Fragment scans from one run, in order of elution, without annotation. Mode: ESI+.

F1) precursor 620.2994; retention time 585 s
M/Z = 561.2881, 562.2903, 593.2787, 540.0071, 461.2344, 460.2280, 533.2582, 563.2930, 594.2848, 477.9908, 459.2183, 558.0181, 575.2673, 589.2836
INTENSITY = 100, 32, 13, 13, 7, 6, 6, 6, 5, 5, 5, 4, 4, 4

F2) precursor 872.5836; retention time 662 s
M/Z = 872.5768, 87.0443, 591.3731, 533.3397, 184.0721, 707.4524, 649.4190, 765.4967, 870.0920, 475.2862, 417.2466, 823.5374, 849.5649
INTENSITY = 100, 6, 6, 5, 5, 5, 4, 4, 3, 3, 3, 3, 3

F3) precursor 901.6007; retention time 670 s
M/Z = 901.5972, 707.4531, 475.2852, 87.0443, 417.2458, 765.4938, 591.3738, 899.6197, 649.4151, 899.1250, 229.1419, 533.3358, 200.1192, 99.0818
INTENSITY = 100, 6, 6, 5, 4, 4, 4, 4, 4, 3, 3, 3, 3, 3

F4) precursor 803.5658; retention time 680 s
M/Z = 803.5638, 519.3002, 525.3411, 800.4904, 184.0782, 526.3439, 801.5488
INTENSITY = 100, 12, 8, 8, 4, 3, 3

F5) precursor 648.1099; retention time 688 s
M/Z = 648.1080, 337.1055, 523.4402, 591.3709, 645.4973, 380.2386, 331.2108
INTENSITY = 100, 16, 6, 5, 5, 5, 5

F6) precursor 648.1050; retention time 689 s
M/Z = 648.1037, 337.1066, 524.4415, 447.2958, 409.2675
INTENSITY = 100, 19, 8, 8, 7

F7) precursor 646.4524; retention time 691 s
M/Z = 337.1073, 389.2553, 632.0832, 380.2463, 447.2888
INTENSITY = 100, 98, 86, 77, 71

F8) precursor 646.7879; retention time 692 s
M/Z = 337.1059, 523.4343, 447.2863, 632.7581, 87.0436
INTENSITY = 100, 70, 62, 61, 60

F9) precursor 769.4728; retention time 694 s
M/Z = 769.4762, 599.5029, 467.2517, 325.2110, 489.2372, 767.4609, 600.5054, 170.9786, 184.0753, 195.0042, 468.2621, 337.2694, 601.5092, 490.2428
INTENSITY = 100, 15, 10, 10, 9, 5, 5, 5, 4, 4, 3, 3, 3, 3

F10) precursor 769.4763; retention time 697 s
M/Z = 769.4764, 599.5063, 325.2138, 489.2346, 600.5116, 467.2550, 337.2688, 767.4734, 195.0007, 263.2303, 184.0753, 170.9808, 490.2484, 183.0431
INTENSITY = 100, 27, 13, 13, 11, 9, 5, 4, 4, 3, 3, 3, 3, 2

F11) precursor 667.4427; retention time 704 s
M/Z = 667.4468, 665.5453, 533.3275, 452.2820
INTENSITY = 100, 7, 6, 6

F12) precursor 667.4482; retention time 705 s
M/Z = 667.4520, 533.3234, 475.2956, 665.5467, 651.7745, 649.4144, 646.4322, 438.2853, 621.4179, 563.3818, 99.0819, 651.4271, 452.2908, 652.0947
INTENSITY = 100, 4, 4, 4, 4, 4, 4, 3, 3, 3, 3, 3, 3, 3

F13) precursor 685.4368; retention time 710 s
M/Z = 685.4367, 497.2651
INTENSITY = 100, 1

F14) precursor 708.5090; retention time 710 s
M/Z = 607.3931, 551.3296, 663.4573, 495.2693, 608.3965, 664.4577, 552.3336, 496.2722, 439.2059, 665.4634, 609.4053, 553.3361, 497.2753, 607.3006
INTENSITY = 100, 85, 84, 66, 45, 44, 30, 19, 11, 9, 8, 6, 5, 5

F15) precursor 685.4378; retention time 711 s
M/Z = 685.4376, 685.2520
INTENSITY = 100, 1

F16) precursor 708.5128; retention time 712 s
M/Z = 607.3925, 551.3312, 663.4547, 495.2690, 664.4583, 608.3953, 552.3338, 496.2679, 439.2057, 609.3979, 553.3372, 665.4579, 440.2100, 551.2314
INTENSITY = 100, 93, 93, 68, 42, 41, 35, 21, 15, 8, 7, 7, 6, 3

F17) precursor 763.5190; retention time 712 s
M/Z = 101.0712, 184.0745, 635.4791, 102.0751, 589.4514, 185.0772, 98.0715, 663.4613, 195.0015, 761.4747, 102.0596
INTENSITY = 100, 11, 4, 4, 3, 3, 3, 3, 2, 2, 2

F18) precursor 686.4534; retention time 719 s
M/Z = 686.4518, 670.7801, 481.3062, 475.2872, 671.1162, 671.4484, 684.4446
INTENSITY = 100, 9, 6, 5, 4, 4, 4

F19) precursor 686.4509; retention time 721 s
M/Z = 686.4517, 452.2916, 670.7729, 671.4484, 417.2560, 539.3534
INTENSITY = 100, 5, 5, 5, 5, 4

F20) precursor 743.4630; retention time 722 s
M/Z = 148.9974, 621.4875, 743.4617, 599.5045, 622.4934, 600.5075, 467.2521, 167.0099, 465.2366, 573.4885, 487.2199, 263.2380, 301.2099, 337.2692
INTENSITY = 100, 78, 62, 62, 23, 19, 15, 8, 7, 7, 5, 5, 5, 4

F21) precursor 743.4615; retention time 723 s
M/Z = 148.9978, 621.4855, 743.4600, 599.5052, 622.4908, 467.2529, 600.5111, 167.0072, 465.2360, 301.2155, 487.2173, 263.2362, 573.4896, 323.1948
INTENSITY = 100, 66, 55, 54, 19, 17, 12, 10, 8, 8, 7, 7, 7, 5

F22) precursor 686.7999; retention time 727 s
M/Z = 686.8016, 679.4559, 438.2951, 616.5107
INTENSITY = 100, 5, 5, 4

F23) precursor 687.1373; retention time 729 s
M/Z = 687.1367, 685.4430, 616.4957, 615.4994, 467.3126, 438.2853
INTENSITY = 100, 23, 22, 15, 8, 6

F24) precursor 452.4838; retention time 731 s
M/Z = 452.4842, 200.1992, 228.2312, 201.2067, 102.0928, 256.2657, 229.2366, 449.2044
INTENSITY = 100, 8, 3, 2, 2, 2, 2, 1

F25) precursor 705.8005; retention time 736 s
M/Z = 705.8034, 690.4631, 690.7880, 475.2942, 690.1313
INTENSITY = 100, 11, 6, 5, 5

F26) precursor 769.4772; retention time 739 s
M/Z = 769.4766, 325.2138, 489.2385, 467.2530, 599.5045, 767.4641, 170.9817, 325.1768, 490.2362, 767.5154, 468.2661, 491.2433, 600.5001
INTENSITY = 100, 13, 11, 11, 7, 5, 3, 3, 3, 3, 2, 2, 2

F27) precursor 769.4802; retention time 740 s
M/Z = 769.4783, 489.2376, 325.2093, 467.2584, 599.5010, 767.4611, 468.2604, 170.9817, 490.2422, 195.0018, 326.2197, 600.4989
INTENSITY = 100, 13, 12, 10, 6, 4, 4, 4, 4, 3, 2, 2

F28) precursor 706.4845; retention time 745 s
M/Z = 706.4849, 409.7691, 621.4266
INTENSITY = 100, 6, 5

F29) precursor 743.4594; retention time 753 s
M/Z = 743.4633, 148.9982, 621.4855, 599.5031, 622.4883, 600.5112, 467.2516, 487.2208, 465.2359, 301.2139, 167.0088, 323.1974, 263.2385, 170.9821
INTENSITY = 100, 74, 59, 42, 16, 15, 12, 11, 10, 8, 7, 6, 4, 4

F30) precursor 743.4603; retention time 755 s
M/Z = 743.4611, 148.9972, 621.4865, 599.5050, 622.4911, 600.5110, 467.2545, 465.2402, 487.2210, 323.1984, 301.2121, 167.0082, 170.9806, 573.4919
INTENSITY = 100, 65, 61, 40, 20, 15, 13, 12, 11, 8, 7, 5, 5, 4

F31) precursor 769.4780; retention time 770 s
M/Z = 769.4778, 489.2390, 325.2107, 467.2569, 767.4579, 170.9815, 599.5060, 195.0025, 490.2422, 327.2250, 323.1973, 326.2123
INTENSITY = 100, 15, 8, 6, 5, 4, 3, 3, 3, 2, 2, 2

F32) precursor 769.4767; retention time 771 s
M/Z = 769.4755, 489.2354, 325.2138, 195.0036, 467.2484, 326.2144, 767.4666, 170.9792, 490.2450, 599.5045, 600.5176, 487.2266, 468.2641
INTENSITY = 100, 10, 10, 5, 5, 4, 4, 4, 3, 2, 2, 2, 2

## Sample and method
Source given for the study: food metagenome
Instrument: maXis
Food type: Pepper_hot_chili_raw
Extract: ethanol
Method: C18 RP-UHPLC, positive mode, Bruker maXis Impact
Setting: food
Material: pepperonchini
Title: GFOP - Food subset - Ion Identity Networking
